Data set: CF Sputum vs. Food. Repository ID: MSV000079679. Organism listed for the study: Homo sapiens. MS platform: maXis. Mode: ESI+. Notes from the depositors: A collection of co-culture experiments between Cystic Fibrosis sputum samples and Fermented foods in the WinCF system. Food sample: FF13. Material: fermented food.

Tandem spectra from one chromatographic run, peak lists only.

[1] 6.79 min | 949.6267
496.340 100
518.322 45
497.337 42
498.343 24
184.073 20
519.327 14
104.104 14
498.255 14
357.152 13
497.850 13
431.901 12
848.516 12
476.276 12
499.343 12
343.160 12
360.285 12
810.583 12
358.146 11
912.606 11
281.191 11
947.621 11
520.341 11
322.067 10
569.136 10
648.309 10
211.129 10
366.142 10
725.455 10

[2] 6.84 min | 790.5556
184.075 100
605.550 28
606.554 26
518.323 22
459.249 15
186.077 10
185.076 10
86.096 8
788.624 7
104.106 7
429.509 7
174.060 7
546.382 6
165.158 6
323.253 6
341.306 6
605.642 6
704.229 6
377.221 6
606.662 6
135.002 6
611.898 6
457.775 5
460.262 5
203.171 5
491.131 5
164.923 5
460.966 5

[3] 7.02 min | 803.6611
184.073 100
185.072 12
803.659 12
661.606 10
125.002 9
489.876 8
144.077 8
204.096 8
238.115 7
683.463 7
608.465 7
131.036 7
245.122 7
801.681 7
784.364 7
263.238 7
727.926 7
531.256 7
388.183 6
529.335 6
460.281 6
705.263 6
647.459 6
586.350 6
619.147 6
662.618 6
217.198 6
339.257 6

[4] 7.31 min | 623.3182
623.315 100
265.012 91
184.073 78
283.019 56
322.244 46
321.238 46
341.305 41
443.254 34
176.993 33
293.200 26
342.308 25
310.311 24
444.262 24
461.263 21
323.160 20
250.250 19
339.052 18
154.048 18
620.318 17
195.003 16
366.150 16
381.294 15
345.234 15
347.256 15
325.254 15
261.998 15
81.071 14
213.952 14

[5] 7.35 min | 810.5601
184.073 100
291.233 32
810.561 25
551.506 21
133.085 21
616.605 21
177.111 18
634.612 17
264.262 15
247.212 13
292.231 12
341.311 12
131.068 12
162.834 11
135.090 11
185.078 10
147.085 10
390.089 10
145.049 10
182.890 10
255.164 10
101.073 9
379.336 9
508.318 9
96.086 9
99.047 9
289.253 9
458.043 9

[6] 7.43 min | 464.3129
156.073 100
184.073 93
199.097 92
337.158 89
373.148 83
96.077 62
185.071 62
215.094 62
122.029 61
302.183 61
292.299 60
102.055 59
109.891 58
121.061 57
462.239 57
170.123 56
211.150 55
378.203 55
409.242 55
257.184 54
227.983 53
318.152 53
327.118 52
362.198 52
133.104 51
385.314 51
142.058 50
194.152 50

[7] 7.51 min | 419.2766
419.277 100
293.134 13
142.059 10
184.074 7
113.098 5
123.080 5
78.041 5
320.140 5
270.325 5
362.163 5
242.110 4
89.042 4
221.179 4
228.235 4
106.064 4
121.066 4
100.069 4
127.046 3
133.060 3
136.087 3
285.105 3
140.067 3
309.168 3
333.172 3
362.201 3
240.030 3
357.242 3
213.113 3

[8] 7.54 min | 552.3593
552.357 100
277.212 27
184.071 19
301.141 17
186.084 12
251.235 9
535.403 9
291.193 9
276.197 9
465.243 9
123.043 9
286.230 9
140.119 8
184.107 8
223.099 8
419.194 8
450.253 8
303.313 8
323.249 8
150.072 8
246.101 8
286.331 8
375.251 8
107.110 8
216.097 8
241.096 8
205.090 8
264.171 8

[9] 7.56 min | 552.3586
552.355 100
184.075 57
104.105 28
149.024 27
323.255 19
277.215 19
251.166 17
127.075 16
301.140 16
119.091 15
246.135 15
219.173 14
333.228 14
126.062 14
165.130 14
277.167 14
519.380 13
111.036 13
258.115 12
258.275 12
186.081 12
217.074 12
105.108 12
289.218 12
304.051 12
469.248 12
268.260 11
151.150 11

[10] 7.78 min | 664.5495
366.296 100
321.242 72
367.301 26
184.071 13
264.273 12
365.228 11
477.367 9
319.226 6
323.214 5
190.152 5
213.104 5
365.348 5
343.227 5
334.860 5
308.159 5
312.691 5
265.275 4
368.307 4
240.061 4
271.045 4
287.082 4
483.363 4
365.252 4
208.010 4
322.245 4
323.245 4
350.261 4
461.282 4

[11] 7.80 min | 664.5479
366.297 100
321.240 79
367.302 28
264.266 21
322.243 15
184.069 14
252.271 11
483.383 11
319.219 9
335.256 9
84.892 8
363.248 8
327.290 8
184.118 7
323.255 7
648.628 7
301.143 7
264.316 6
282.280 6
489.370 6
349.179 6
422.232 6
319.266 6
361.982 6
321.158 6
477.248 6
278.282 6
350.196 6

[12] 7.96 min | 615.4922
321.240 100
615.499 31
315.238 24
299.255 19
317.208 17
291.236 16
357.191 16
194.158 16
89.063 15
333.279 15
146.107 14
259.167 14
303.244 13
319.231 13
327.224 13
114.054 12
319.128 12
480.397 12
60.032 12
337.195 12
339.294 12
225.024 12
351.175 12
316.247 11
267.220 11
293.209 11
59.039 11
282.247 11

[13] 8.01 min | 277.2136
149.024 100
121.026 31
105.068 22
148.089 15
178.133 15
236.019 14
150.023 14
163.070 13
236.089 12
93.069 12
219.097 11
156.955 11
172.086 11
173.128 11
154.082 10
176.146 9
249.179 8
136.120 8
188.096 8
108.092 7
236.196 7
223.096 7
162.067 7
212.014 5

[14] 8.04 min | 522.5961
522.595 100
270.282 29
135.074 23
120.088 18
225.806 18
520.431 18
341.307 17
233.156 16
299.163 16
327.196 16
520.368 16
184.078 16
464.365 16
89.057 15
123.113 15
227.032 15
253.202 15
86.095 15
128.067 15
237.110 15
254.212 15
270.319 15
124.993 14
291.235 14
306.263 14
144.079 14
213.089 14
484.389 13

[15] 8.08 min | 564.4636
564.466 100
270.279 38
175.114 23
321.208 21
133.062 17
308.237 16
271.329 15
349.018 15
121.102 15
220.101 15
446.103 15
99.041 15
270.320 14
271.285 14
279.158 14
119.088 14
277.116 14
385.286 14
405.378 14
225.102 13
91.053 13
239.067 13
293.203 13
294.311 13
166.089 13
288.282 13
184.066 13
217.998 13

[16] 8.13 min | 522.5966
522.597 100
270.278 39
184.070 35
270.316 27
233.151 22
484.344 16
485.451 15
329.173 12
197.189 11
318.311 11
271.287 11
286.318 11
435.335 10
219.082 10
281.301 10
298.306 10
382.334 10
465.273 10
235.158 10
239.131 10
483.347 9
491.333 9
120.082 9
365.226 9
415.259 9
462.311 9
447.292 9
244.162 9

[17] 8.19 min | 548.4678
548.463 100
219.176 61
270.279 59
271.284 28
184.074 26
279.153 17
288.290 17
249.150 14
534.394 14
220.176 12
107.049 12
315.230 12
264.200 11
426.744 11
546.444 11
167.082 11
366.264 11
275.240 11
322.271 11
183.121 11
321.244 11
106.082 10
264.267 10
310.235 10
88.093 10
175.116 10
193.119 10
277.225 10

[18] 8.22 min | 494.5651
494.565 100
184.073 18
492.296 17
269.202 15
479.504 15
127.024 13
183.062 13
491.333 13
277.176 12
478.343 12
147.118 12
309.129 12
196.112 12
432.306 12
475.404 12
130.086 11
158.008 11
270.276 11
152.050 11
177.102 11
249.150 11
352.051 11
492.466 11
162.127 10
242.284 10
422.337 10
422.268 10
200.097 10

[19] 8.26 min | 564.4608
564.462 100
270.280 61
271.282 32
219.176 18
321.205 16
546.447 13
221.118 9
265.149 9
286.310 8
307.227 8
184.069 8
481.387 7
288.281 7
305.249 6
408.401 6
264.265 5
102.094 5
273.218 5
161.108 5
227.122 5
220.184 5
240.143 5
281.091 5
281.184 5
132.098 5
139.093 5
149.019 5
179.097 5

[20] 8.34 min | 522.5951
522.597 100
270.279 24
520.433 13
303.254 12
334.347 12
119.084 12
191.029 12
362.352 11
191.062 11
258.170 11
375.220 11
393.326 10
342.336 10
135.005 10
265.111 9
419.141 9
187.091 9
288.292 9
209.193 9
213.069 9
366.888 9
313.830 9
336.250 9
217.159 8
364.277 8
130.086 8
198.962 8
465.247 8

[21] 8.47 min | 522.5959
522.596 100
184.077 19
383.349 16
304.282 10
386.012 9
270.314 7
191.073 7
224.050 7
317.896 7
118.085 6
133.085 6
283.268 6
300.074 6
215.125 6
237.103 6
269.264 6
320.225 6
239.146 6
271.326 6
285.242 6
187.093 6
265.208 6
305.244 6
240.171 6
250.215 6
462.537 6
278.245 5
281.278 5

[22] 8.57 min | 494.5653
494.566 100
327.232 7
165.102 6
154.129 6
321.864 6
430.325 6
169.121 6
368.397 6
478.821 6
254.209 6
155.073 5
364.106 5
141.086 5
212.075 5
226.248 5
270.315 5
299.280 5
163.146 5
221.153 5
308.113 5
437.492 5
268.286 5
452.279 5
104.047 5
220.234 5
271.320 5
480.384 5
244.146 5

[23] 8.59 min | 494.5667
494.566 100
184.073 11
492.325 10
242.280 9
280.099 7
372.457 7
401.303 7
460.821 7
388.344 6
256.019 6
272.310 6
243.284 6
224.140 6
120.082 5
322.342 5
191.153 5
310.322 5
425.169 5
200.114 5
251.131 5
283.174 5
491.937 5
478.530 5
388.265 5
479.391 5
295.321 5
338.310 5
340.206 5

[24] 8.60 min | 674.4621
323.184 100
267.122 57
184.073 48
415.177 28
527.300 26
433.189 26
489.245 24
324.190 20
259.171 17
268.127 16
125.002 12
583.357 12
349.269 11
379.250 10
490.255 10
528.301 10
494.352 10
545.310 10
471.236 9
325.194 9
219.173 9
264.271 9
416.176 8
467.536 8
546.299 7
329.877 7
219.215 7
127.906 7

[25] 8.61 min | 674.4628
323.183 100
267.124 69
184.073 69
471.241 29
433.187 29
527.302 23
415.175 22
379.244 21
489.254 21
324.191 18
377.275 15
260.175 12
86.099 11
416.173 11
268.130 10
219.173 9
472.240 9
490.250 9
265.270 9
583.359 9
149.087 8
545.313 8
491.255 8
107.046 8
126.055 8
253.145 8
335.129 8
546.312 8

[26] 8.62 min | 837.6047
184.074 100
579.532 11
837.602 11
578.516 8
818.595 8
819.595 8
577.516 7
185.076 6
679.482 6
262.050 6
580.537 5
313.280 5
800.583 5
657.581 5
820.596 4
718.505 4
264.267 4
678.471 4
780.570 4
204.086 4
341.307 3
207.999 3
617.505 3
720.524 3
495.424 3
835.685 3
575.515 3
168.060 3

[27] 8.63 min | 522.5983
522.596 100
384.353 7
383.350 6
270.281 5
304.275 4
174.165 4
353.754 4
394.333 4
140.065 4
496.299 4
132.108 4
138.052 4
313.799 4
315.223 3
427.407 3
233.196 3
259.869 3
94.067 3
116.073 3
382.352 3
137.133 3
240.107 3
395.301 3
181.160 3
279.172 3
145.102 3
239.147 3
271.310 3

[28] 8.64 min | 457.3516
457.348 100
454.492 18
184.075 14
226.256 13
86.050 11
395.257 10
455.821 9
327.258 9
130.100 9
438.341 9
245.185 9
455.504 9
124.108 9
318.156 9
136.078 8
151.143 8
223.135 8
438.221 8
121.066 8
300.154 8
352.346 8
278.256 8
296.289 8
252.267 8
171.137 8
254.247 8
109.084 7
142.995 7

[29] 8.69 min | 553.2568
553.257 100
550.625 25
258.273 23
220.179 18
286.312 17
551.628 17
419.182 14
270.282 14
273.227 13
191.008 13
501.272 13
151.035 12
398.798 12
327.225 12
141.164 12
311.304 12
549.039 12
86.101 11
298.304 11
230.137 11
282.173 11
509.400 11
119.084 11
410.366 11
417.304 11
422.395 11
535.509 11
95.082 11

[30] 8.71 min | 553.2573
553.254 100
550.624 30
419.181 17
184.079 15
120.085 14
243.104 13
200.122 11
286.316 11
144.074 11
298.312 11
311.293 11
495.798 11
419.216 10
149.026 10
315.223 10
178.091 9
135.071 9
271.289 9
533.500 9
551.512 9
240.153 9
416.257 9
79.056 9
166.087 9
409.369 9
235.121 8
364.311 8
190.009 8

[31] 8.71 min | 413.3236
413.327 100
264.267 36
125.002 26
86.094 22
270.273 22
377.368 19
107.088 17
355.210 17
365.230 16
184.073 16
295.260 16
307.272 16
115.050 15
213.107 15
382.346 15
129.994 14
144.084 14
185.168 14
231.209 14
333.319 14
367.227 13
98.986 13
109.101 13
119.083 13
287.193 13
334.318 13
369.161 13
409.061 13

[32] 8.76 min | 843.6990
184.074 100
264.268 12
666.638 10
661.611 10
843.693 9
579.528 9
204.086 8
185.078 8
282.276 8
663.637 7
659.603 6
662.653 6
684.648 6
580.538 6
644.637 6
398.405 5
605.550 5
97.102 4
168.063 4
264.297 4
649.685 4
186.075 4
321.954 4
240.276 4
685.647 4
828.561 4
300.299 4
338.314 4

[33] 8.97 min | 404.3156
184.073 100
265.268 93
120.082 70
381.242 61
125.000 57
81.069 55
130.986 55
111.086 53
167.097 53
182.086 52
274.067 51
115.066 50
264.266 50
103.053 49
186.075 49
320.257 49
121.086 48
166.989 47
366.385 47
144.093 46
193.117 46
207.073 46
290.198 46
119.086 45
244.136 45
314.185 45
154.077 44
165.084 44

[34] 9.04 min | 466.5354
199.053 100
466.534 85
125.072 29
112.050 19
342.281 18
200.059 17
385.294 17
123.123 17
109.103 16
217.241 16
310.140 15
151.145 15
373.354 15
202.160 15
303.136 15
151.116 15
125.091 14
155.078 14
214.243 14
253.195 14
286.307 14
402.258 14
95.083 14
184.071 14
265.970 14
313.087 14
105.067 13
225.125 13

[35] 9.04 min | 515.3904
515.392 100
257.249 28
184.077 22
106.068 16
149.143 15
276.253 15
83.086 15
86.094 14
188.125 14
140.068 14
200.125 14
249.191 14
512.515 14
109.105 13
157.109 13
298.149 13
370.869 13
131.106 13
275.259 13
386.235 13
513.530 13
121.063 13
433.377 13
468.365 13
496.444 13
233.208 12
282.282 12
418.339 12

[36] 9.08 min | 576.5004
576.499 100
298.309 95
219.174 59
184.073 38
299.314 23
220.182 15
104.105 12
298.357 9
531.354 6
263.239 6
135.121 6
473.223 6
376.465 6
269.787 6
284.260 6
153.129 5
573.508 5
242.256 5
441.456 5
191.778 5
367.358 5
175.032 5
175.059 5
213.055 5
305.183 5
218.903 5
307.259 5
125.003 5

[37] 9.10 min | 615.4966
615.497 100
83.090 12
613.478 11
341.309 10
483.532 10
163.103 9
314.270 9
86.097 9
233.172 9
283.158 8
284.250 8
133.104 8
185.198 8
93.071 8
475.353 8
305.248 7
533.831 7
578.292 7
287.166 7
326.237 7
337.276 7
577.260 7
101.072 7
154.094 7
345.045 7
577.542 7
285.182 7
285.270 7

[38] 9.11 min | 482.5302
482.529 100
254.285 27
480.551 22
199.052 11
464.521 11
95.084 10
132.101 9
382.370 8
308.293 8
465.521 8
255.284 7
258.278 7
86.096 7
201.172 6
111.089 6
239.088 6
258.314 6
310.341 6
282.312 6
122.070 6
176.112 5
227.244 5
230.270 5
303.272 5
153.077 5
421.323 5
259.177 5
135.115 5

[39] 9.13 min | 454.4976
454.499 100
436.484 28
254.286 24
340.319 23
226.252 21
198.221 19
326.311 18
145.059 16
452.517 16
85.033 15
114.100 15
122.107 14
185.155 14
333.323 14
452.325 14
85.101 13
179.081 13
227.149 13
298.345 13
133.110 13
227.272 13
291.253 13
188.147 13
223.884 13
215.140 13
308.211 13
452.417 13
109.102 13

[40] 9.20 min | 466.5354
466.535 100
254.289 15
184.077 12
450.499 10
125.069 10
98.982 10
147.084 10
124.119 10
177.163 9
322.342 9
240.267 8
394.108 8
356.125 8
137.133 8
193.120 8
341.267 8
349.306 8
107.088 8
335.220 8
193.051 8
310.084 8
333.276 8
396.792 8
199.058 7
439.261 7
214.250 7
226.251 7
109.103 7

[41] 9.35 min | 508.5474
508.549 100
254.281 20
258.274 11
286.310 8
284.296 7
255.280 7
492.546 6
126.051 6
285.301 6
269.127 5
308.291 5
237.223 5
270.314 5
366.321 4
168.099 4
476.497 4
153.121 4
257.271 4
132.101 4
133.085 4
316.321 4
99.087 4
207.082 4
240.265 4
97.106 4
163.149 4
256.294 4
165.089 4

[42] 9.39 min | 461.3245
461.326 100
459.342 17
223.058 15
211.127 14
184.074 13
130.082 12
193.118 12
125.084 12
339.122 11
209.119 11
405.215 11
121.066 11
173.128 11
264.103 11
138.101 11
151.077 11
225.941 11
239.159 11
199.072 10
459.387 10
264.203 10
278.220 10
360.252 10
443.324 10
252.125 10
265.180 10
458.950 10
134.105 9

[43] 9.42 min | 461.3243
461.324 100
233.193 11
118.104 11
184.074 10
415.430 10
132.110 10
279.205 9
459.380 9
404.259 9
133.104 9
369.310 9
122.097 9
402.211 9
351.157 8
415.315 8
198.044 8
341.293 8
176.120 8
416.323 8
400.224 8
193.104 7
91.057 7
207.211 7
187.105 7
417.340 7
303.137 7
379.236 7
399.394 7

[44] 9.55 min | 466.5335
466.533 100
132.105 7
354.340 6
242.279 6
308.329 5
275.207 5
101.069 4
451.352 4
240.260 4
116.069 4
157.084 4
85.100 4
86.101 4
223.203 4
389.346 4
232.037 4
151.076 4
125.073 3
427.114 3
427.253 3
464.314 3
226.245 3
107.086 3
326.321 3
229.007 3
305.289 3
253.201 3
109.107 3

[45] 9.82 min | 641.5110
641.513 100
264.269 48
252.272 14
265.271 14
132.101 11
286.311 11
639.444 9
342.170 9
340.283 9
176.080 8
250.254 8
335.121 8
94.072 8
111.124 7
576.467 7
639.490 7
118.846 7
283.322 7
125.137 7
224.232 7
339.285 7
95.080 7
212.168 7
229.989 7
254.272 7
295.280 7
298.311 7
417.218 7

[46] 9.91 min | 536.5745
536.576 100
264.268 49
282.275 27
265.268 14
284.294 13
184.070 12
340.319 9
533.375 9
398.330 9
87.098 9
114.068 8
205.127 8
250.218 8
485.481 8
322.334 8
116.075 8
125.135 8
295.197 8
289.248 7
460.410 7
531.559 7
203.173 7
286.317 7
282.314 7
502.454 7
285.971 7
286.354 7
138.121 7

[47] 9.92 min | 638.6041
264.266 100
265.270 52
252.265 39
283.266 32
287.317 25
621.598 22
602.596 22
282.292 20
339.286 19
603.587 19
182.078 18
252.177 16
265.124 16
179.177 16
291.263 15
380.359 15
266.273 14
239.260 14
509.188 14
310.339 14
98.072 14
314.277 14
404.370 14
291.120 13
635.801 13
101.055 13
471.307 13
514.498 13

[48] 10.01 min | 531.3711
361.192 100
417.251 35
362.192 27
473.315 23
140.079 12
135.124 12
419.258 12
123.051 11
150.059 11
459.455 11
528.548 11
163.148 10
249.166 10
306.130 10
418.262 10
165.121 10
528.315 10
89.059 10
121.062 10
183.121 10
305.131 10
495.291 10
347.293 9
124.088 9
297.333 9
147.081 9
448.377 9
529.408 9

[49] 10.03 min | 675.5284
184.073 100
299.310 13
264.268 11
673.507 9
417.271 8
185.072 7
286.312 6
673.635 6
355.056 6
631.664 6
227.125 6
55.007 6
282.278 6
166.094 5
212.098 5
86.097 5
360.240 5
99.114 5
249.254 5
263.125 5
660.446 5
80.946 5
132.103 5
431.178 5
483.399 5
320.998 5
410.308 5
450.741 5

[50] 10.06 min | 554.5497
270.279 100
554.556 72
311.294 60
551.626 47
298.316 33
271.288 31
132.099 21
283.263 19
536.565 19
288.288 17
255.287 17
264.266 16
299.319 14
282.280 14
202.788 13
552.619 13
271.234 13
282.314 13
164.084 12
234.150 12
197.124 12
282.249 12
121.025 12
133.101 12
352.323 12
393.347 11
187.085 11
193.203 11

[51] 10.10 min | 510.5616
510.561 100
508.545 71
508.578 63
254.286 11
282.316 10
492.547 7
256.265 7
258.281 6
493.565 5
283.319 5
286.309 4
338.382 4
97.102 4
256.300 3
469.342 3
95.089 3
255.284 3
413.062 3
287.317 3
284.293 3
129.052 3
205.191 2
207.182 2
268.302 2
125.084 2
123.118 2
134.110 2
165.109 2
